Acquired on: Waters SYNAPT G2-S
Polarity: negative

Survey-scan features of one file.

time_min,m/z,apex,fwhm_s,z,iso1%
6.70,747.236,9.4e2,32,1,44
6.75,776.252,1.6e5,14,1,36
6.75,716.253,4.8e4,14,1,33
6.75,909.206,1.2e4,14,-,-
6.75,809.213,4.1e3,14,1,60
6.75,844.215,2.0e3,14,-,-
6.75,784.218,1.0e3,20,-,-
6.82,253.121,8.1e2,17,-,-
6.88,826.248,4.3e5,9,1,45
6.88,766.250,1.8e5,9,1,45
6.88,762.220,2.3e4,11,1,43
6.88,773.243,4.2e3,23,1,44
6.88,713.205,3.6e3,75,-,-
6.88,480.129,2.4e3,14,1,25
6.88,816.224,2.4e3,9,1,47
6.88,88.991,1.7e3,52,-,-
6.88,878.196,7.7e2,9,-,-
6.93,894.211,4.1e3,12,1,47
6.93,200.962,1.7e3,37,-,-
6.93,949.313,1.0e3,78,-,-
6.93,843.233,6.6e2,12,-,-
6.93,870.260,6.0e2,14,-,-
7.03,835.219,4.1e4,12,1,38
7.03,834.215,5.1e3,12,-,-
7.03,788.226,3.8e3,12,1,48
7.03,749.300,2.1e3,12,-,-
7.03,580.277,1.2e3,9,-,-
7.03,903.181,1.1e3,12,-,-
7.08,852.255,2.3e4,12,1,48
7.08,792.255,8.5e3,20,1,48
7.08,812.245,8.4e2,12,-,-
7.18,802.258,4.7e5,14,1,37
7.18,742.259,1.5e5,14,1,41
7.18,279.127,5.4e3,14,-,-
7.18,870.219,4.0e3,14,1,48
7.18,480.129,3.1e3,17,-,-
7.18,939.287,2.4e3,69,1,68
7.18,714.208,1.5e3,49,-,-
7.18,794.235,7.7e2,20,-,-
7.18,950.316,6.7e2,76,-,-
7.18,743.205,6.5e2,15,-,-
7.18,846.265,6.4e2,9,-,-
7.18,610.334,6.2e2,34,-,-
7.18,819.243,6.2e2,20,-,-
7.23,885.216,2.7e5,11,1,45
7.23,688.232,3.8e3,11,1,42
7.23,224.914,9.0e2,466,-,-
7.31,911.222,2.9e3,11,-,-
7.31,760.226,1.1e3,20,1,46
7.36,738.228,2.0e5,14,1,37
7.36,828.262,2.1e4,17,1,46
7.36,768.264,8.4e3,17,1,40
7.36,303.119,1.3e3,17,-,-
7.36,874.154,1.0e3,14,-,-
7.46,861.224,1.2e5,12,1,38
7.46,810.223,8.8e4,12,1,40
7.46,723.225,7.9e3,12,1,38
7.46,747.237,6.7e3,12,1,38
7.46,929.188,1.9e3,12,-,-
7.46,1063.247,1.4e3,26,1,66
7.46,878.185,7.7e2,12,-,-
7.46,966.296,7.4e2,139,-,-
7.46,894.145,6.4e2,12,1,51
7.51,832.196,4.0e3,15,1,50
7.51,837.164,2.0e3,95,1,63
7.51,900.158,8.9e2,12,-,-
7.51,848.164,7.5e2,12,1,57
7.56,764.235,5.5e4,12,1,42
7.66,714.237,4.2e4,14,1,39
7.66,852.255,1.2e4,14,1,42
7.66,792.256,4.2e3,14,1,44
7.71,828.264,1.2e5,14,1,41
7.71,768.265,6.5e4,14,1,40
7.71,790.262,2.3e3,14,1,46
7.71,824.234,1.6e3,17,1,52
7.71,896.224,1.6e3,14,-,-
7.71,699.234,1.1e3,14,-,-
7.79,786.232,1.1e4,14,1,46
7.79,808.206,9.0e2,17,1,58
7.89,740.244,1.1e4,17,1,43
7.89,383.045,1.7e3,92,-,-
7.89,178.813,1.5e3,92,-,-
7.89,840.259,1.5e3,12,1,65
7.89,598.281,1.4e3,12,-,-
7.89,552.292,8.6e2,12,1,42
7.89,588.255,8.0e2,12,-,-
7.89,878.259,6.0e2,20,-,-
7.94,854.269,5.9e3,15,1,56
7.94,794.270,1.6e3,15,1,50
7.99,955.191,1.3e3,9,-,-
8.04,887.230,4.6e4,12,1,44
8.04,911.222,2.3e3,12,1,70
8.04,773.242,1.9e3,12,1,39
8.19,764.236,1.3e4,17,1,46
8.19,740.244,4.4e3,14,1,45
8.19,355.024,1.4e3,63,-,-
8.27,816.267,1.4e3,23,1,53
8.32,812.238,9.1e3,17,1,45
8.32,836.229,1.7e3,9,1,58
8.37,828.263,1.1e4,23,1,46
